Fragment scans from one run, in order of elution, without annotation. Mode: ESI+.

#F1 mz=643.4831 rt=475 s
147.123[69]
207.130[64]
318.192[72]
333.151[81]
338.243[74]
339.179[72]
340.172[72]
359.258[65]
360.277[68]
361.200[68]
367.207[100]
502.257[65]
525.591[69]
606.401[89]

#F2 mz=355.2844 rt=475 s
105.069[18]
142.085[11]
142.159[15]
143.161[7]
144.081[40]
159.091[14]
209.085[8]
212.204[8]
213.212[7]
317.180[12]
353.208[32]
353.255[9]
353.299[12]
355.281[100]

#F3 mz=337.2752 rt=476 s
128.112[1]
135.112[1]
143.083[1]
181.079[1]
255.172[1]
265.084[1]
281.209[1]
294.679[1]
295.226[1]
304.262[1]
317.178[1]
319.303[1]
335.151[1]
337.271[100]

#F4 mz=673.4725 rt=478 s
197.827[10]
281.131[9]
313.216[9]
332.137[10]
341.181[11]
347.202[12]
392.318[15]
396.286[16]
419.161[9]
655.466[11]
670.339[10]
671.330[17]
671.453[22]
673.467[100]

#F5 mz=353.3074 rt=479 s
99.064[26]
105.070[26]
123.118[42]
144.081[87]
206.200[26]
226.173[33]
245.240[29]
273.181[72]
274.184[33]
285.183[37]
303.185[38]
331.299[57]
335.296[100]
336.300[57]

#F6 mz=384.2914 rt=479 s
105.070[8]
142.066[9]
150.053[9]
170.150[9]
186.157[10]
229.216[10]
249.195[10]
268.195[15]
270.247[18]
273.183[20]
285.178[10]
303.180[9]
382.277[9]
384.286[100]

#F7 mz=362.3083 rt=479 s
121.065[100]
138.095[33]
149.041[20]
225.219[18]
239.095[22]
254.108[17]
283.135[28]
286.305[17]
299.142[18]
316.271[19]
319.161[17]
323.239[20]
344.289[27]
360.247[22]

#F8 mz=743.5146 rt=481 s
123.102[9]
163.104[9]
250.130[8]
280.231[8]
288.125[8]
373.214[9]
374.307[20]
395.286[9]
585.327[8]
655.171[9]
658.410[9]
725.501[9]
741.490[19]
743.508[100]

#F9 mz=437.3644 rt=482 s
168.129[4]
196.123[4]
209.137[4]
279.232[5]
296.684[5]
305.147[4]
325.262[8]
338.244[25]
347.202[7]
418.301[5]
434.273[4]
434.330[6]
435.284[6]
437.359[100]

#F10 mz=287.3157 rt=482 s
129.078[66]
204.085[71]
230.214[71]
246.188[69]
266.194[65]
268.307[100]

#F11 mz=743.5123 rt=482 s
235.202[10]
290.166[9]
309.098[8]
324.116[8]
331.225[10]
367.216[10]
397.275[8]
397.735[10]
445.288[9]
512.266[8]
614.380[10]
615.418[9]
741.487[21]
743.509[100]

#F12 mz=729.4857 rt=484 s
129.046[7]
226.951[7]
273.135[8]
278.167[8]
288.169[8]
404.231[8]
414.350[7]
535.415[8]
602.376[35]
603.376[25]
604.369[7]
727.450[8]
727.495[10]
729.477[100]

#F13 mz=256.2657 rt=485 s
92.986[1]
100.111[1]
123.113[1]
144.137[1]
165.125[1]
182.071[1]
194.043[1]
222.032[1]
225.249[1]
231.084[1]
237.166[2]
240.266[1]
254.246[2]
256.262[100]

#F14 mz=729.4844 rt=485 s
157.100[5]
188.049[6]
234.105[8]
235.056[6]
374.310[5]
391.256[6]
419.189[6]
419.278[6]
447.361[7]
602.378[30]
603.373[12]
616.388[10]
727.459[6]
729.477[100]

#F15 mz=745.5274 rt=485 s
147.110[6]
197.958[6]
214.079[5]
343.238[6]
347.050[6]
366.233[7]
369.263[6]
371.270[6]
375.204[7]
408.283[7]
471.133[7]
741.496[7]
743.506[49]
745.523[100]

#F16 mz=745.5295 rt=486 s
326.144[2]
369.295[1]
370.298[2]
383.156[2]
396.276[2]
446.305[5]
455.191[2]
510.281[2]
741.493[3]
741.543[2]
742.505[3]
743.411[2]
743.504[15]
745.521[100]

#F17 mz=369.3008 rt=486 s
130.061[5]
157.102[5]
160.072[5]
178.086[5]
201.099[5]
236.908[5]
285.217[5]
299.278[7]
326.187[6]
331.206[5]
334.205[6]
367.159[10]
367.185[9]
369.296[100]

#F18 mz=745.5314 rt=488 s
250.101[3]
369.290[7]
370.297[3]
396.290[5]
446.306[3]
563.399[3]
630.050[3]
644.945[2]
678.472[2]
692.311[2]
726.485[2]
742.496[2]
743.503[17]
745.521[100]

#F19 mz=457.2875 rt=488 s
151.072[79]
154.088[71]
175.119[88]
185.092[84]
237.215[71]
246.151[100]
247.132[98]
267.195[88]
322.191[73]
340.206[100]
356.675[88]
433.275[71]
454.282[73]
455.342[80]

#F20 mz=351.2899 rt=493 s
106.920[7]
130.063[7]
159.093[9]
189.009[8]
197.170[7]
233.229[9]
237.126[7]
239.766[8]
263.082[7]
291.231[8]
295.282[9]
322.241[7]
327.166[7]
351.286[100]

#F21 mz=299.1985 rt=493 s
97.101[7]
109.102[6]
112.116[12]
157.127[6]
208.211[7]
212.869[6]
219.096[8]
220.214[24]
240.001[7]
242.130[8]
256.232[13]
258.274[7]
297.072[6]
299.196[100]

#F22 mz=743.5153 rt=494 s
137.097[4]
165.164[4]
231.139[4]
249.177[5]
299.192[4]
409.124[4]
412.303[4]
436.280[5]
618.434[5]
681.129[5]
725.500[9]
726.524[5]
741.490[15]
743.508[100]

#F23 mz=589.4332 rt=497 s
120.091[8]
175.150[9]
224.071[9]
226.949[8]
258.963[7]
278.125[8]
281.124[8]
286.306[10]
306.246[11]
311.068[8]
532.255[9]
586.125[8]
587.346[11]
589.429[100]

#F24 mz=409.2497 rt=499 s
120.046[50]
130.063[41]
148.074[77]
195.123[100]
217.109[46]
229.016[53]
248.025[50]
299.190[62]
342.160[49]
364.243[45]
373.205[43]
376.304[54]
394.370[62]
407.252[53]

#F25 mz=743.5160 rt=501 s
149.128[3]
162.042[3]
200.953[3]
320.154[3]
349.193[3]
369.294[3]
464.281[3]
494.450[3]
589.933[3]
686.515[3]
725.495[4]
739.475[3]
741.494[7]
743.507[100]

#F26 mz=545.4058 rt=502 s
155.083[12]
188.106[10]
233.171[20]
260.199[32]
261.206[12]
278.171[10]
309.194[11]
387.313[11]
402.295[13]
403.311[16]
432.314[10]
462.233[10]
542.345[11]
545.401[100]

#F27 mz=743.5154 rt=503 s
154.096[1]
179.193[1]
289.146[1]
306.169[1]
341.209[2]
404.235[1]
453.354[2]
469.260[2]
532.341[1]
561.360[1]
725.494[2]
726.494[1]
741.486[5]
743.506[100]

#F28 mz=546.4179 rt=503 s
192.091[7]
260.196[16]
261.204[7]
266.138[6]
277.199[6]
372.289[7]
373.328[7]
402.297[10]
403.298[12]
420.296[9]
477.222[8]
528.394[9]
544.679[6]
546.412[100]

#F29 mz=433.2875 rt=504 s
123.120[3]
149.094[3]
155.152[3]
166.930[3]
226.946[7]
235.905[3]
319.303[7]
321.309[4]
363.742[3]
369.255[3]
376.766[3]
389.376[3]
431.279[4]
433.282[100]

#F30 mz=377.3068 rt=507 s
135.114[45]
149.133[34]
218.166[37]
233.122[32]
293.170[50]
303.139[35]
311.190[43]
317.205[40]
335.716[37]
340.165[35]
359.290[100]
374.307[38]
375.303[62]
375.350[31]

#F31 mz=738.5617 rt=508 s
109.071[50]
120.985[52]
199.167[55]
225.099[56]
310.194[51]
327.251[55]
537.812[61]
579.268[63]
668.502[55]
685.506[100]
686.495[56]
702.489[52]
725.515[54]
736.486[56]

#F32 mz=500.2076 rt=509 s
120.056[15]
161.129[6]
226.949[7]
246.958[20]
259.027[7]
260.130[6]
261.148[6]
263.987[17]
373.292[10]
440.182[6]
455.038[6]
498.349[21]
498.404[7]
500.201[100]

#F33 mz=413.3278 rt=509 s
98.979[9]
101.919[12]
148.085[8]
175.084[8]
197.183[9]
279.098[8]
282.095[8]
295.249[11]
321.327[9]
369.190[9]
410.302[13]
411.293[18]
411.332[14]
413.322[100]

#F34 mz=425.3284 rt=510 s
95.091[6]
98.035[12]
109.100[6]
113.022[6]
127.037[6]
138.090[7]
145.045[13]
233.156[6]
289.263[6]
388.258[7]
407.315[8]
422.206[6]
422.303[6]
425.322[100]

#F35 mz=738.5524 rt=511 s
155.113[48]
256.117[44]
305.164[48]
323.211[46]
343.227[46]
414.269[60]
523.153[52]
632.535[45]
685.493[78]
686.522[90]
725.573[62]
735.443[47]
736.477[100]
738.546[96]

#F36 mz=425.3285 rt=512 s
98.034[4]
113.020[7]
128.044[11]
145.047[3]
157.050[3]
206.089[2]
225.108[2]
282.140[2]
303.262[8]
407.309[3]
408.320[3]
423.308[3]
423.783[4]
425.324[100]

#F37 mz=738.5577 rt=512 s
173.136[61]
201.114[63]
207.067[66]
291.195[77]
387.302[62]
435.347[92]
605.422[72]
649.503[87]
667.490[81]
672.632[63]
685.525[89]
686.517[70]
735.488[100]
736.480[73]

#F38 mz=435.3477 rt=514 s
140.071[5]
141.055[6]
150.061[6]
159.037[6]
185.127[5]
223.991[5]
273.103[5]
325.202[5]
326.284[6]
340.287[5]
381.247[7]
408.750[5]
433.287[11]
435.345[100]

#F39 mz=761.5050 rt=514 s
138.094[7]
155.051[8]
157.120[7]
216.934[8]
226.955[7]
335.170[8]
340.166[7]
371.240[8]
504.248[7]
591.070[10]
616.357[8]
712.142[7]
759.480[80]
761.497[100]

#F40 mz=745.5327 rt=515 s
743.505[6]
745.523[100]

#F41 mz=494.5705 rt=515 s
154.085[8]
183.174[7]
184.118[6]
311.014[7]
330.710[7]
361.301[6]
384.657[6]
398.297[6]
435.468[6]
450.371[7]
455.161[6]
485.221[8]
492.526[7]
494.565[100]

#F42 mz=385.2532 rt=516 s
117.057[9]
121.061[9]
146.058[20]
173.067[8]
190.055[9]
191.008[8]
191.080[100]
192.086[21]
220.046[8]
336.727[9]
359.274[9]
364.353[8]
383.270[8]
383.312[12]

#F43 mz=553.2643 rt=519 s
109.105[10]
173.136[9]
209.128[9]
234.190[9]
264.132[8]
340.919[8]
342.677[9]
420.175[10]
428.478[9]
452.778[9]
472.218[9]
520.829[8]
551.275[8]
553.256[100]

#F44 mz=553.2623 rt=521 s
241.124[3]
254.940[3]
298.146[3]
387.266[3]
388.704[3]
416.223[3]
419.179[4]
420.182[3]
460.660[3]
497.521[3]
516.848[4]
535.129[3]
550.246[3]
553.255[100]

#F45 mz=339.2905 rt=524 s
58.053[2]
174.069[2]
179.174[2]
217.116[2]
224.202[2]
234.160[2]
235.141[2]
271.241[2]
274.147[2]
321.317[3]
324.323[3]
337.234[3]
337.308[3]
339.287[100]

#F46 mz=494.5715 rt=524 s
185.130[11]
191.077[7]
261.220[7]
270.331[6]
288.920[7]
339.212[9]
361.181[8]
370.305[7]
386.276[7]
410.244[6]
475.273[6]
476.328[7]
492.549[7]
494.566[100]

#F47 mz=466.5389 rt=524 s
159.120[7]
196.065[6]
226.946[6]
242.279[13]
298.817[6]
313.188[7]
317.135[6]
355.274[6]
362.279[7]
398.291[8]
399.265[7]
419.340[7]
431.177[8]
466.535[100]

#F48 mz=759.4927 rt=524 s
140.080[8]
159.117[8]
175.108[8]
218.143[8]
245.137[7]
269.147[8]
348.212[8]
376.234[7]
399.281[7]
541.322[7]
720.366[7]
743.509[8]
757.498[10]
759.483[100]

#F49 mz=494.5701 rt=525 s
109.063[3]
220.927[3]
226.951[8]
233.195[3]
242.284[5]
264.877[3]
282.176[4]
343.242[5]
365.297[4]
381.204[4]
424.316[4]
492.330[4]
492.550[4]
494.566[100]

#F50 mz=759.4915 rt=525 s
149.092[7]
226.952[6]
259.146[7]
368.274[7]
376.281[8]
494.570[7]
546.391[8]
626.832[7]
667.624[7]
673.660[7]
692.505[7]
695.368[7]
757.517[8]
759.483[100]

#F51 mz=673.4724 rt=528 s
173.133[53]
200.117[59]
220.131[59]
250.233[68]
275.158[55]
277.150[54]
283.286[60]
339.285[62]
393.216[68]
518.260[56]
520.251[63]
592.875[62]
668.368[69]
671.454[100]

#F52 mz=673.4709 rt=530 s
158.966[6]
172.979[6]
226.955[7]
257.125[6]
288.936[7]
339.294[8]
355.225[16]
356.227[10]
357.222[8]
402.900[6]
585.378[7]
671.450[33]
671.644[6]
673.462[100]

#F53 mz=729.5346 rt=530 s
76.949[54]
130.088[75]
155.056[55]
339.128[54]
339.281[79]
350.205[54]
353.206[54]
386.295[60]
411.301[100]
415.234[82]
418.257[65]
424.325[57]
726.497[58]
727.500[60]

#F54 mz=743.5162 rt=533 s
223.841[69]
226.955[52]
317.223[50]
339.290[47]
375.245[45]
393.224[44]
426.358[42]
430.915[41]
467.278[44]
515.789[53]
699.613[42]
739.469[58]
740.438[43]
741.490[100]

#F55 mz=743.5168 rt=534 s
175.142[2]
287.213[2]
292.894[2]
322.152[2]
376.323[2]
400.311[2]
424.313[4]
466.550[3]
542.693[2]
612.272[2]
725.502[2]
726.504[3]
741.485[5]
743.508[100]

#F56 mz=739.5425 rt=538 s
200.961[61]
226.937[56]
248.150[56]
320.233[62]
335.221[69]
392.888[61]
553.260[62]
625.751[52]
680.490[64]
685.505[100]
686.501[67]
703.502[77]
721.494[68]
737.455[57]

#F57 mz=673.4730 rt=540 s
179.110[1]
305.173[2]
346.316[1]
362.919[1]
377.296[1]
491.335[1]
494.560[1]
517.311[1]
518.318[1]
661.490[1]
670.362[1]
671.396[1]
671.446[1]
673.465[100]

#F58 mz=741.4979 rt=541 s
132.096[30]
167.111[26]
255.162[27]
368.182[24]
397.195[24]
521.233[23]
673.458[100]
674.467[60]
675.452[23]
685.507[23]
703.503[25]
725.487[27]
739.589[30]
741.488[84]

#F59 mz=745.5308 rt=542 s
103.011[2]
199.145[2]
200.947[2]
207.101[2]
313.223[3]
401.252[3]
474.739[3]
520.296[3]
674.467[4]
707.493[3]
742.494[10]
743.505[49]
744.003[3]
745.521[100]

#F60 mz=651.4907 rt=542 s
109.101[13]
159.124[14]
273.187[19]
291.194[18]
305.220[13]
597.447[22]
598.457[12]
615.457[100]
616.465[25]
632.643[18]
633.467[31]
633.637[16]
634.475[17]
651.484[17]

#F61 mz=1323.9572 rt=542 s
282.183[5]
365.303[4]
437.203[5]
673.464[100]
674.471[50]
675.370[4]
675.473[12]
675.548[6]
1117.151[5]
1227.366[4]

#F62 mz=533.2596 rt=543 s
362.290[2]
456.230[2]
471.256[3]
487.246[3]
500.218[2]
501.225[3]
505.261[3]
515.243[21]
516.247[8]
517.250[3]
518.231[2]
530.424[2]
531.389[3]
533.255[100]

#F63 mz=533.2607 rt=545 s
119.085[2]
456.225[2]
471.249[2]
486.209[2]
500.223[5]
501.220[3]
515.242[13]
515.315[2]
516.248[8]
517.257[2]
518.248[2]
530.525[2]
531.424[2]
533.255[100]

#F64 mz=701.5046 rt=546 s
226.949[78]
239.243[42]
284.283[42]
288.920[46]
291.196[69]
327.177[45]
335.217[62]
338.282[42]
383.309[61]
393.225[48]
467.379[42]
665.473[45]
667.485[44]
699.472[100]

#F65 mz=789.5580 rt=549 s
155.120[5]
306.898[6]
332.918[5]
363.936[5]
437.182[5]
496.054[5]
531.893[5]
543.004[6]
583.894[6]
725.890[6]
742.494[5]
778.503[6]
787.507[5]
789.551[100]

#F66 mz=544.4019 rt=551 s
121.061[10]
179.086[9]
184.883[11]
188.109[9]
189.090[10]
191.066[9]
221.116[9]
328.170[10]
400.282[9]
446.207[9]
511.812[20]
512.828[10]
541.310[11]
544.395[100]

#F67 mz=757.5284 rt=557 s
198.059[4]
207.103[4]
215.110[4]
263.156[4]
276.934[4]
303.184[4]
365.295[4]
376.302[4]
388.186[4]
399.219[4]
540.903[4]
629.573[4]
755.475[4]
757.520[100]

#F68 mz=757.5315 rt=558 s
185.091[56]
207.083[59]
226.952[100]
286.316[68]
446.292[62]
515.866[66]
522.584[61]
569.414[70]
573.048[69]
668.913[59]
688.330[86]
712.517[63]
745.962[63]
746.011[61]

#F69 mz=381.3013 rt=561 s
109.101[10]
128.114[5]
189.123[6]
297.157[5]
302.804[5]
313.206[5]
319.237[5]
326.281[5]
362.316[5]
364.281[5]
372.241[5]
378.786[5]
379.280[5]
381.296[100]

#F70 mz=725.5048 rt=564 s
158.968[20]
273.197[22]
320.862[22]
362.928[20]
399.224[20]
685.431[40]
686.503[40]
687.521[32]
688.518[24]
705.526[29]
706.573[25]
722.502[22]
722.563[20]
723.474[100]

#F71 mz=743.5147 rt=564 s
177.128[24]
185.137[24]
288.922[29]
336.183[22]
344.300[24]
354.160[25]
393.206[24]
467.201[23]
533.817[25]
707.482[33]
725.498[32]
727.506[33]
741.164[29]
741.477[100]

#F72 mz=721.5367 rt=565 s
177.094[25]
219.078[25]
291.196[29]
373.201[24]
471.223[24]
597.147[23]
631.450[34]
651.480[26]
685.492[33]
687.509[27]
703.510[28]
718.485[26]
719.429[25]
719.486[100]

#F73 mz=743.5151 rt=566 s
226.949[22]
415.192[34]
432.177[19]
466.531[22]
497.818[21]
546.064[21]
619.524[28]
668.486[18]
687.528[19]
716.289[20]
725.483[19]
726.496[19]
741.484[100]
741.550[22]

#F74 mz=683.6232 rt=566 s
128.960[4]
144.994[4]
353.300[100]
354.303[20]
355.302[8]
511.401[4]
520.288[5]
614.499[5]
665.495[5]

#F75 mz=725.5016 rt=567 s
175.142[9]
181.103[9]
181.154[10]
200.949[9]
252.872[13]
364.282[9]
394.281[10]
561.200[10]
685.436[13]
687.509[27]
688.536[12]
705.538[9]
723.477[18]
725.497[100]

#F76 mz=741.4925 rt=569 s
158.964[85]
177.129[96]
204.110[79]
226.956[83]
331.217[85]
332.817[98]
362.931[100]
384.186[83]
388.269[77]
388.859[85]
517.372[79]
528.433[81]
649.517[85]
726.493[92]

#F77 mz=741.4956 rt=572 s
180.110[67]
201.169[60]
238.135[69]
244.975[67]
263.166[66]
335.217[67]
426.305[60]
600.152[84]
667.483[100]
707.472[60]
723.521[86]
726.507[86]
728.524[71]
738.334[71]

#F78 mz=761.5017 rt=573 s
160.970[10]
191.149[10]
216.922[12]
226.952[13]
320.864[9]
341.147[9]
354.835[10]
407.310[9]
420.861[10]
522.585[14]
523.613[11]
757.501[17]
759.472[28]
761.499[100]

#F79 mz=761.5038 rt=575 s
149.005[4]
163.063[5]
226.949[5]
250.145[5]
359.187[4]
483.273[4]
488.881[5]
492.866[5]
730.460[4]
731.004[5]
731.440[5]
757.506[6]
759.506[12]
761.496[100]

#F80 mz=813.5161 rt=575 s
187.139[6]
226.951[8]
256.975[6]
288.923[6]
362.938[7]
517.266[6]
641.155[6]
713.391[5]
743.498[8]
745.520[100]
746.526[36]
747.532[15]
811.577[7]
813.505[19]

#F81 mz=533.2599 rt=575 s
206.123[6]
226.947[9]
289.099[5]
307.198[5]
421.210[5]
432.174[5]
457.275[5]
474.297[5]
505.260[20]
506.256[12]
515.234[5]
518.226[7]
531.388[5]
533.254[100]

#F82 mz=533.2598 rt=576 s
224.027[9]
284.334[7]
314.867[8]
444.385[8]
460.219[12]
461.278[9]
462.268[7]
469.801[10]
478.266[8]
490.233[7]
504.214[10]
506.256[12]
515.236[8]
533.253[100]

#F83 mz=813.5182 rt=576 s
158.967[9]
261.146[9]
559.538[10]
660.775[8]
674.662[8]
743.522[12]
744.500[10]
745.204[9]
745.522[100]
746.525[54]
747.052[10]
747.529[22]
810.482[14]
813.512[22]

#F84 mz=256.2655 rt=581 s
54.941[4]
97.105[5]
108.092[5]
157.969[4]
187.978[4]
197.027[4]
203.130[6]
212.144[7]
214.009[4]
217.969[4]
222.008[4]
252.935[5]
254.247[9]
256.262[100]

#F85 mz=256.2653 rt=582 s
54.980[5]
137.127[4]
140.101[4]
141.161[5]
146.809[4]
168.981[4]
191.176[7]
197.161[5]
207.152[5]
226.901[5]
231.163[5]
237.184[5]
254.269[5]
256.262[100]

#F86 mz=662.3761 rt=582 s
151.079[8]
421.240[11]
440.201[8]
473.231[9]
474.233[12]
495.263[10]
535.290[7]
552.323[7]
602.345[100]
603.353[30]
630.338[32]
631.339[13]
644.629[9]
662.371[38]

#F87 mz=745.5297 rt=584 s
226.953[4]
743.505[76]
745.521[100]

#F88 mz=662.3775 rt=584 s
226.947[10]
265.181[11]
376.284[10]
379.321[12]
461.268[11]
473.229[11]
474.250[12]
588.333[13]
602.347[100]
603.348[68]
616.330[11]
630.342[71]
631.342[73]
632.348[11]

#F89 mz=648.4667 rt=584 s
164.160[9]
191.179[8]
226.948[14]
282.284[10]
324.191[8]
326.223[9]
436.279[20]
437.281[11]
438.292[17]
588.341[10]
632.641[22]
645.465[13]
646.527[9]
648.458[100]

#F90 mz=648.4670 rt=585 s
219.129[6]
226.948[6]
264.269[11]
282.278[7]
324.192[14]
367.773[5]
436.279[8]
437.281[8]
438.296[9]
515.898[5]
632.632[13]
633.638[7]
634.649[7]
648.458[100]

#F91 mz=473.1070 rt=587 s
116.051[13]
154.123[7]
172.115[42]
173.114[10]
175.108[7]
193.091[8]
218.079[7]
226.946[6]
286.038[11]
288.030[10]
326.909[6]
354.823[6]
471.104[100]
473.101[94]

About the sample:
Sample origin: Cyanobacteria
MS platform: maXis
Preparation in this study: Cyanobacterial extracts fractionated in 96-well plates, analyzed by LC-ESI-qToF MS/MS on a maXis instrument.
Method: LC-ESI-qToF MS/MS, maXis
Data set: Cyanobacteria
Accession: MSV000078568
